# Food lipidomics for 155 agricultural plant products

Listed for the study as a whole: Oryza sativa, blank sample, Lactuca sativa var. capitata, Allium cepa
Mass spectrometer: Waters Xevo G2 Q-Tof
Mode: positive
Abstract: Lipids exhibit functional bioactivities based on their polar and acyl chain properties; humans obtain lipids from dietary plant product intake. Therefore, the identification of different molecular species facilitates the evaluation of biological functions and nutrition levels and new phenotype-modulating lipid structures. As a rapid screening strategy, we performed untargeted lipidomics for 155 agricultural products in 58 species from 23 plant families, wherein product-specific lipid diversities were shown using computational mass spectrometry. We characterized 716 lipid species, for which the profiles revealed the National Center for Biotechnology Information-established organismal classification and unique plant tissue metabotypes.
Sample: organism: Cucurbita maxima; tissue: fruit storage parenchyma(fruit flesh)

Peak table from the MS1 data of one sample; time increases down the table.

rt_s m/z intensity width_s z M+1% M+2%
404 594.472 2.7e2 5 - - -
404 872.589 2.6e2 5 - - -
405 839.657 9.7e2 2 - - -
405 190.958 6.8e2 2 - - -
405 573.497 2.9e2 8 - - -
405 181.125 2.5e2 6 - - -
405 149.025 5.7e2 3 - - -
405 580.470 5.5e2 4 - - -
405 711.485 3.8e2 2 - - -
405 805.644 3.6e2 3 - - -
405 392.292 3.2e2 5 - - -
406 870.694 5.9e2 3 1 48 -
406 760.588 4.7e2 8 - - -
406 581.468 4.2e2 3 - - -
406 595.480 6.4e2 5 - - -
406 691.514 4.0e2 7 - - -
407 812.630 6.6e2 3 - - -
407 714.518 5.8e2 2 - - -
407 871.576 4.3e2 3 - - -
407 708.629 4.0e2 4 - - -
407 869.684 3.6e2 4 - - -
407 1008.821 3.4e2 3 - - -
407 781.571 2.5e2 8 - - -
408 757.566 6.8e2 6 - - -
408 568.421 5.6e2 5 - - -
408 1216.469 4.6e2 3 - - -
408 759.553 4.1e2 5 - - -
408 169.135 3.5e2 4 - - -
408 782.572 3.5e2 5 - - -
408 925.746 2.8e2 7 1 79 -
408 219.173 2.5e2 7 - - -
409 1053.829 3.0e2 3 - - -
409 574.499 2.6e2 6 - - -
409 871.713 2.4e2 5 - - -
409 170.130 1.0e3 14 - - -
409 207.159 6.1e2 3 - - -
409 871.591 3.3e2 6 - - -
410 777.619 1.0e3 8 1 44 26
410 1462.979 6.5e2 9 - - -
410 689.498 4.9e2 3 - - -
410 850.676 4.4e2 7 - - -
410 1464.998 4.1e2 4 - - -
410 868.673 7.4e2 6 - - -
410 535.428 7.3e2 8 - - -
410 695.462 4.8e2 4 - - -
410 565.396 4.6e2 6 - - -
410 568.432 4.2e2 3 - - -
410 851.691 2.5e2 14 - - -
410 907.251 2.4e2 5 - - -
411 807.617 8.0e2 2 - - -
411 149.023 7.1e2 3 - - -
411 712.491 6.1e2 7 - - -
411 573.487 4.2e2 5 1 31 -
411 190.955 2.7e2 3 - - -
411 868.701 9.9e2 5 1 33 -
411 907.264 5.9e2 4 - - -
411 279.158 4.7e2 11 - - -
411 906.281 4.2e2 2 - - -
411 549.399 3.5e2 3 - - -
411 209.089 3.5e2 3 - - -
411 872.578 3.3e2 5 - - -
411 1465.992 3.0e2 7 - - -
411 812.622 2.9e2 4 - - -
411 757.552 2.7e2 5 - - -
411 1447.984 2.4e2 2 - - -
412 839.647 5.4e2 7 - - -
412 550.415 3.6e2 6 - - -
412 866.655 3.5e2 6 - - -
412 812.673 3.1e2 3 - - -
412 553.453 2.5e2 3 - - -
413 536.420 4.9e2 4 - - -
413 865.632 4.5e2 5 - - -
413 857.515 3.5e2 3 - - -
413 782.560 2.4e2 4 - - -
413 821.640 9.1e2 15 - - -
413 575.503 7.7e2 4 - - -
413 209.082 5.1e2 2 - - -
413 865.651 3.8e2 5 - - -
413 823.665 3.3e2 4 1 44 -
414 867.683 1.0e3 8 - - -
414 758.569 1.0e3 8 - - -
414 849.676 9.4e2 7 - - -
414 778.602 6.1e2 5 - - -
414 701.541 2.6e2 3 - - -
415 822.651 5.2e2 5 - - -
415 864.642 4.8e2 4 - - -
415 392.299 4.2e2 6 - - -
415 1466.038 3.0e2 8 - - -
415 749.620 2.4e2 7 - - -
415 690.499 6.9e2 3 - - -
415 712.494 4.5e2 6 1 30 58
415 820.615 3.5e2 4 - - -
416 869.671 3.2e2 6 - - -
416 1465.987 4.5e2 3 - - -
416 718.541 3.6e2 4 - - -
416 759.578 3.6e2 3 - - -
417 850.688 4.5e2 2 - - -
418 694.458 3.5e2 5 - - -
418 876.704 9.8e2 4 1 60 -
418 581.468 7.2e2 4 - - -
418 171.150 6.1e2 7 - - -
418 849.300 4.0e2 2 - - -
418 811.620 3.7e2 5 1 63 -
418 747.586 2.8e2 4 - - -
418 808.632 9.9e2 3 - - -
418 847.295 7.3e2 4 - - -
418 756.557 7.2e2 5 - - -
418 691.499 5.8e2 3 1 35 -
418 806.624 4.3e2 6 - - -
418 777.626 3.8e2 5 - - -
418 1467.010 2.6e2 12 - - -
419 760.598 4.9e2 3 1 44 -
419 1462.960 4.8e2 2 - - -
419 711.479 3.8e2 7 - - -
419 747.599 3.1e2 5 - - -
419 872.584 2.4e2 2 - - -
419 848.288 6.7e2 3 - - -
419 712.480 5.4e2 4 - - -
419 671.463 3.6e2 6 - - -
419 689.489 8.1e2 10 - - -
419 784.582 2.9e2 4 1 42 -
419 840.669 2.8e2 6 - - -
420 881.655 4.8e2 1 - - -
420 392.284 4.4e2 4 - - -
420 1463.977 4.3e2 3 1 138 -
420 722.671 7.4e2 4 1 45 -
420 149.022 5.7e2 2 - - -
420 766.655 3.4e2 2 - - -
420 596.466 3.0e2 2 - - -
420 782.545 2.9e2 2 - - -
420 188.958 7.9e2 8 - - -
420 746.601 3.2e2 2 - - -
420 716.523 2.8e2 4 - - -
420 888.720 2.8e2 2 - - -
420 710.475 1.0e3 5 - - -
420 793.608 9.5e2 1 - - -
420 766.629 4.6e2 2 - - -
420 573.492 4.1e2 3 - - -
420 849.289 3.8e2 4 - - -
420 849.662 3.8e2 3 - - -
420 596.484 3.5e2 3 - - -
421 171.145 4.6e2 1 - - -
421 537.447 3.9e2 1 - - -
421 723.664 3.5e2 3 - - -
421 712.493 9.9e2 1 1 33 -
421 149.025 9.3e2 2 - - -
421 782.567 5.1e2 4 - - -
421 722.686 4.6e2 3 - - -
421 811.609 2.9e2 4 - - -
421 715.406 2.8e2 1 - - -
421 748.612 7.0e2 2 - - -
421 149.930 6.8e2 4 - - -
421 865.712 9.8e2 6 - - -
421 170.127 6.7e2 1 - - -
421 392.293 4.8e2 4 - - -
422 857.520 4.8e2 4 - - -
422 869.680 4.4e2 5 - - -
422 1465.993 4.3e2 4 - - -
422 747.612 2.7e2 2 - - -
422 750.603 2.7e2 3 - - -
422 838.684 5.8e2 2 - - -
422 766.662 4.2e2 2 - - -
422 886.748 3.9e2 2 - - -
422 595.480 1.1e3 4 - - -
422 190.958 9.7e2 11 - - -
422 129.104 4.2e2 5 - - -
422 693.460 3.2e2 3 - - -
422 808.641 7.7e2 4 - - -
422 759.573 5.3e2 7 - - -
422 822.622 5.0e2 2 - - -
422 839.642 4.3e2 5 - - -
422 810.631 4.0e2 2 - - -
422 871.577 3.0e2 1 - - -
423 575.496 3.9e2 2 - - -
423 1466.971 2.7e2 2 - - -
423 783.588 2.5e2 3 - - -
423 786.594 2.3e2 3 - - -
423 760.585 4.7e2 6 - - -
423 766.641 3.6e2 3 - - -
423 690.515 8.2e2 4 - - -
423 872.573 3.9e2 3 - - -
423 1011.822 3.5e2 4 - - -
423 713.500 3.2e2 3 - - -
423 766.678 2.4e2 4 - - -
424 595.486 8.0e2 7 - - -
424 537.434 5.4e2 5 - - -
424 338.342 5.0e2 4 - - -
424 882.689 4.9e2 7 - - -
424 929.753 3.6e2 4 - - -
424 807.634 2.9e2 5 - - -
424 427.388 2.5e2 4 - - -
424 888.749 7.8e2 7 - - -
424 809.638 6.7e2 3 - - -
424 171.149 6.5e2 4 - - -
424 1010.840 5.7e2 3 1 66 -
424 840.697 4.3e2 4 - - -
424 237.113 2.9e2 5 - - -
424 596.468 2.8e2 4 - - -
424 787.456 2.7e2 3 - - -
424 1467.038 2.7e2 7 - - -
